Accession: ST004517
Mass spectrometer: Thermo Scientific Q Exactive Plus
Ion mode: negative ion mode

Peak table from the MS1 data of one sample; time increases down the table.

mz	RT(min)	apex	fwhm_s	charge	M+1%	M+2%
88.988	0.07	5.2e5	6	-	-	-
89.024	0.09	7.4e5	7	-	-	-
88.988	0.14	5.5e5	2	-	-	-
111.020	0.22	1.1e5	32	-	-	-
89.024	0.23	7.6e5	9	-	-	-
91.004	0.26	1.5e5	11	-	-	-
88.988	0.35	6.3e5	4	-	-	-
88.988	0.38	6.3e5	2	-	-	-
101.024	0.38	2.0e5	13	-	-	-
129.056	0.38	1.2e5	22	-	-	-
91.004	0.40	1.5e5	8	-	-	-
89.024	0.40	7.0e5	2	-	-	-
112.986	0.42	4.9e5	6	-	-	-
88.988	0.44	6.4e5	10	-	-	-
128.035	0.44	9.2e4	17	-	-	-
116.929	0.46	4.1e5	16	-	-	-
89.024	0.50	7.5e5	11	-	-	-
112.986	0.51	4.9e5	5	-	-	-
89.024	0.59	7.2e5	13	-	-	-
209.949	0.62	4.6e5	2	1	13	-
192.959	0.62	3.6e5	2	1	12	-
306.939	0.62	2.8e5	2	1	26	26
275.907	0.62	1.2e5	4	1	21	-
282.158	0.64	1.8e5	5	-	-	-
320.887	0.64	1.2e5	4	-	-	-
434.872	0.64	6.2e5	4	-	-	-
548.853	0.64	5.2e5	4	-	-	-
191.947	0.64	4.0e5	5	-	-	-
564.830	0.64	1.4e5	3	-	-	-
308.907	0.64	1.4e5	4	-	-	-
776.836	0.64	1.1e5	3	-	-	-
189.932	0.64	1.1e5	4	-	-	-
634.838	0.64	8.8e4	3	-	-	-
146.961	0.65	1.1e6	4	1	2	-
532.875	0.65	9.7e5	4	1	33	34
516.898	0.65	8.0e5	3	1	47	47
387.941	0.65	4.9e5	3	-	-	-
388.937	0.65	4.6e5	3	1	32	-
305.927	0.65	4.3e5	4	1	20	14
178.949	0.65	3.5e5	4	-	-	-
